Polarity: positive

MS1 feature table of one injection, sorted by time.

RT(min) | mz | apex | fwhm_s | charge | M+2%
3.17 | 204.105 | 1.0e4 | 2 | - | -
3.18 | 375.138 | 1.1e5 | 2 | 1 | 5
3.18 | 397.118 | 1.3e4 | 2 | - | -
3.19 | 745.419 | 7.0e4 | 2 | 1 | -
3.19 | 384.204 | 1.0e4 | 2 | - | -
3.19 | 229.139 | 1.0e4 | 4 | - | -
3.19 | 389.151 | 8.7e3 | 2 | - | -
3.19 | 740.462 | 1.3e5 | 2 | 1 | 6
3.19 | 370.736 | 4.6e4 | 2 | 2 | -
3.19 | 362.223 | 2.5e4 | 2 | 2 | -
3.19 | 373.214 | 2.5e4 | 2 | 2 | -
3.19 | 379.250 | 2.4e4 | 2 | 2 | -
3.19 | 381.195 | 2.2e4 | 2 | - | -
3.19 | 381.725 | 1.8e4 | 2 | 2 | -
3.21 | 286.227 | 1.5e4 | 2 | - | -
3.21 | 430.245 | 6.3e4 | 2 | 1 | 4
3.21 | 279.092 | 8.9e3 | 6 | - | -
3.22 | 680.828 | 2.4e4 | 2 | 2 | -
3.23 | 784.489 | 1.0e5 | 2 | 1 | 7
3.23 | 789.442 | 5.7e4 | 2 | 1 | -
3.23 | 392.746 | 5.3e4 | 2 | 1 | -
3.23 | 401.263 | 4.6e4 | 2 | 2 | -
3.23 | 633.541 | 3.9e4 | 2 | - | -
3.23 | 423.171 | 3.5e4 | 2 | 1 | 32
3.23 | 403.739 | 2.9e4 | 1 | 2 | -
3.23 | 403.209 | 2.3e4 | 2 | - | -
3.23 | 384.236 | 2.2e4 | 2 | - | -
3.23 | 395.226 | 2.1e4 | 2 | 2 | -
3.23 | 646.576 | 1.4e4 | 2 | - | -
3.23 | 406.216 | 1.3e4 | 2 | 2 | -
3.24 | 791.422 | 5.0e4 | 2 | 2 | -
3.24 | 633.340 | 4.8e4 | 2 | - | -
3.24 | 791.672 | 4.5e4 | 2 | - | -
3.24 | 633.140 | 2.8e4 | 2 | 1 | -
3.24 | 633.744 | 2.7e4 | 2 | - | -
3.24 | 791.168 | 2.6e4 | 2 | 1 | -
3.24 | 640.928 | 1.5e4 | 2 | - | -
3.24 | 633.942 | 1.3e4 | 2 | - | -
3.24 | 431.707 | 1.2e4 | 2 | 2 | -
3.24 | 641.126 | 1.2e4 | 2 | - | -
3.24 | 646.327 | 1.1e4 | 2 | 2 | -
3.24 | 800.906 | 9.1e3 | 2 | 2 | -
3.24 | 641.331 | 8.8e3 | 3 | - | -
3.24 | 640.723 | 8.5e3 | 2 | - | -
3.24 | 375.138 | 4.9e4 | 2 | 1 | -
3.25 | 232.169 | 1.4e4 | 2 | - | -
3.25 | 389.151 | 1.2e4 | 2 | 1 | -
3.26 | 174.128 | 1.1e4 | 2 | - | -
3.27 | 425.224 | 2.2e4 | 2 | - | -
3.27 | 828.515 | 8.7e4 | 2 | 1 | -
3.27 | 423.276 | 7.5e4 | 2 | 2 | -
3.27 | 414.762 | 6.6e4 | 2 | 2 | -
3.27 | 833.469 | 4.7e4 | 2 | - | -
3.27 | 425.751 | 4.6e4 | 2 | 2 | -
3.27 | 417.240 | 2.1e4 | 2 | 2 | -
3.27 | 406.249 | 1.8e4 | 2 | 2 | -
3.27 | 428.230 | 1.4e4 | 2 | 2 | -
3.29 | 641.809 | 9.7e3 | 2 | 2 | -
3.30 | 677.328 | 1.9e4 | 2 | 2 | -
3.30 | 203.063 | 1.0e4 | 4 | - | -
3.30 | 299.110 | 4.8e4 | 2 | 1 | -
3.30 | 796.328 | 4.2e4 | 3 | 1 | -
3.30 | 732.386 | 9.6e3 | 2 | 2 | -
3.31 | 774.349 | 6.5e4 | 2 | 1 | 9
3.31 | 425.626 | 5.2e4 | 2 | 2 | -
3.31 | 643.256 | 3.8e4 | 2 | 1 | -
3.31 | 812.297 | 3.5e4 | 2 | 1 | -
3.31 | 398.664 | 3.2e4 | 2 | 2 | -
3.31 | 417.639 | 1.9e4 | 2 | 2 | -
3.31 | 572.220 | 1.5e4 | 2 | 1 | -
3.31 | 445.290 | 9.8e4 | 2 | 2 | -
3.31 | 872.539 | 7.9e4 | 2 | 1 | 9
3.31 | 436.774 | 5.8e4 | 2 | 2 | -
3.31 | 447.764 | 5.6e4 | 2 | 2 | -
3.31 | 447.235 | 2.4e4 | 2 | - | -
3.31 | 428.262 | 1.8e4 | 2 | 2 | -
3.31 | 439.254 | 1.6e4 | 2 | - | -
3.31 | 450.243 | 1.5e4 | 2 | 2 | -
3.32 | 877.490 | 3.9e4 | 2 | 1 | 12
3.33 | 846.069 | 5.4e4 | 3 | - | -
3.33 | 705.396 | 4.6e4 | 3 | - | -
3.33 | 939.959 | 2.6e4 | 5 | - | -
3.33 | 185.114 | 2.6e4 | 2 | - | -
3.33 | 939.734 | 2.5e4 | 4 | 3 | -
3.33 | 846.472 | 1.3e4 | 4 | - | -
3.33 | 591.646 | 1.2e4 | 2 | 3 | -
3.33 | 766.778 | 9.5e3 | 3 | - | -
3.33 | 940.295 | 9.4e3 | 5 | - | -
3.33 | 769.155 | 6.5e4 | 4 | - | -
3.33 | 769.337 | 5.4e4 | 4 | - | -
3.33 | 846.272 | 2.9e4 | 3 | - | -
3.33 | 939.847 | 2.8e4 | 4 | - | -
3.33 | 651.132 | 2.6e4 | 3 | - | -
3.33 | 705.474 | 2.3e4 | 4 | - | -
3.33 | 940.185 | 1.8e4 | 4 | - | -
3.33 | 651.289 | 1.2e4 | 2 | - | -
3.33 | 769.703 | 1.2e4 | 3 | - | -
3.33 | 940.285 | 9.6e3 | 3 | - | -
3.33 | 279.092 | 9.2e3 | 12 | - | -
3.34 | 705.223 | 5.9e4 | 2 | - | -
3.34 | 769.246 | 5.6e4 | 4 | - | -
3.34 | 612.310 | 1.4e4 | 2 | - | -
3.35 | 469.777 | 6.9e4 | 2 | 2 | -
3.35 | 916.564 | 6.4e4 | 2 | 1 | 10
3.35 | 458.789 | 5.8e4 | 2 | 2 | -
3.35 | 921.519 | 3.8e4 | 2 | 1 | -
3.35 | 469.246 | 2.1e4 | 2 | - | -
3.35 | 450.275 | 1.5e4 | 2 | 2 | -
3.35 | 461.263 | 1.4e4 | 2 | 1 | -
3.35 | 895.621 | 1.2e4 | 2 | - | -
3.35 | 746.525 | 1.1e4 | 2 | - | -
3.35 | 895.426 | 8.9e3 | 2 | - | -
3.35 | 240.150 | 2.1e4 | 2 | - | -
3.35 | 472.255 | 1.6e4 | 2 | 2 | -
3.35 | 895.823 | 1.1e4 | 2 | - | -
3.35 | 896.022 | 8.5e3 | 2 | - | -
3.36 | 536.282 | 1.8e4 | 2 | 2 | -
3.36 | 767.562 | 1.1e4 | 2 | - | -
3.36 | 767.314 | 9.8e3 | 2 | - | -
3.37 | 650.902 | 1.7e4 | 2 | - | -
3.37 | 947.740 | 1.1e4 | 2 | 3 | -
3.37 | 279.096 | 9.4e3 | 4 | - | -
3.37 | 474.864 | 1.5e4 | 2 | 3 | -
3.37 | 692.815 | 1.4e4 | 2 | 2 | -
3.37 | 711.794 | 1.0e4 | 2 | - | -
3.37 | 942.394 | 1.0e4 | 2 | 2 | -
3.38 | 491.791 | 7.7e4 | 2 | 2 | -
3.38 | 960.592 | 5.2e4 | 2 | 1 | 12
3.38 | 965.546 | 3.2e4 | 2 | 1 | -
3.38 | 481.304 | 2.2e4 | 2 | 2 | -
3.38 | 491.261 | 1.8e4 | 2 | - | -
3.38 | 494.271 | 1.8e4 | 2 | 2 | -
3.38 | 472.288 | 1.5e4 | 2 | 2 | -
3.38 | 446.275 | 1.2e4 | 2 | - | -
3.38 | 483.278 | 1.1e4 | 2 | 2 | -
3.38 | 327.116 | 9.6e3 | 2 | - | -
3.40 | 425.667 | 1.3e5 | 2 | - | -
3.40 | 426.566 | 7.6e4 | 2 | - | -
3.40 | 426.673 | 7.5e4 | 2 | - | -
3.40 | 411.193 | 7.5e4 | 2 | 1 | 6
3.40 | 427.560 | 5.2e4 | 2 | - | -
3.40 | 509.140 | 2.9e4 | 2 | - | -
3.40 | 377.182 | 2.8e4 | 2 | 1 | 30
3.40 | 463.142 | 2.2e4 | 3 | 1 | 42
3.40 | 126.127 | 2.1e4 | 2 | - | -
3.40 | 855.369 | 2.0e4 | 2 | - | -
3.40 | 447.386 | 1.6e4 | 2 | - | -
3.40 | 857.370 | 1.5e4 | 2 | 1 | 25
3.40 | 526.131 | 1.0e4 | 2 | - | -
3.41 | 180.101 | 1.4e4 | 2 | - | -
3.42 | 513.804 | 8.8e4 | 2 | 2 | -
3.42 | 502.815 | 4.6e4 | 2 | 2 | -
3.42 | 516.281 | 1.9e4 | 2 | 2 | -
3.42 | 513.273 | 1.7e4 | 2 | - | -
3.42 | 494.301 | 1.5e4 | 2 | 2 | -
3.42 | 505.294 | 1.1e4 | 2 | 2 | -
3.42 | 932.945 | 8.9e3 | 3 | - | -
3.43 | 409.117 | 1.3e4 | 2 | 1 | -
3.43 | 203.063 | 1.3e4 | 3 | 1 | -
3.43 | 842.598 | 1.0e4 | 2 | - | -
3.45 | 535.819 | 1.0e5 | 2 | 2 | -
3.45 | 411.173 | 5.1e4 | 2 | 1 | 34
3.45 | 524.827 | 4.6e4 | 2 | 2 | -
3.45 | 538.295 | 2.4e4 | 2 | 2 | -
3.45 | 433.153 | 1.7e4 | 2 | - | -
3.45 | 516.314 | 1.6e4 | 2 | 2 | -
3.45 | 535.286 | 1.5e4 | 2 | - | -
3.45 | 255.942 | 1.2e4 | 3 | - | -
3.45 | 527.305 | 1.1e4 | 2 | 2 | -
3.46 | 444.261 | 1.0e4 | 2 | 1 | -
3.46 | 615.700 | 9.1e3 | 2 | - | -
3.46 | 615.901 | 8.6e3 | 2 | - | -
3.47 | 557.830 | 1.2e5 | 2 | 2 | -
3.47 | 329.185 | 7.5e4 | 2 | 1 | -
3.47 | 546.841 | 4.3e4 | 2 | 2 | -
3.47 | 311.175 | 3.0e4 | 2 | 1 | -
3.47 | 560.310 | 2.1e4 | 2 | 2 | -
3.47 | 557.299 | 1.5e4 | 2 | - | -
3.47 | 178.034 | 8.6e3 | 2 | - | -
3.48 | 538.322 | 1.4e4 | 3 | 2 | -
3.48 | 549.319 | 9.6e3 | 2 | - | -
3.48 | 304.247 | 9.4e3 | 2 | - | -
3.49 | 654.856 | 9.7e3 | 2 | 2 | -
3.50 | 579.843 | 1.1e5 | 2 | 2 | -
3.50 | 568.854 | 4.3e4 | 2 | 2 | -
3.50 | 579.314 | 1.2e4 | 2 | - | -
3.50 | 587.831 | 8.7e3 | 2 | 2 | -
3.50 | 196.169 | 9.5e4 | 217 | - | -
3.50 | 582.321 | 1.9e4 | 1 | 2 | -
3.50 | 331.210 | 9.1e3 | 4 | - | -
3.52 | 232.929 | 1.1e5 | 1 | - | -
3.52 | 279.095 | 4.8e4 | 1 | 1 | -
3.52 | 298.043 | 4.8e4 | 1 | - | -
3.52 | 426.187 | 1.9e4 | 2 | - | -
3.52 | 316.053 | 1.7e4 | 2 | - | -
3.52 | 188.919 | 1.4e4 | 1 | - | -
3.52 | 318.878 | 1.3e4 | 2 | - | -
3.52 | 255.945 | 1.4e4 | 57 | - | -
3.53 | 601.856 | 1.1e5 | 1 | 2 | -
3.53 | 590.867 | 3.5e4 | 2 | 2 | -
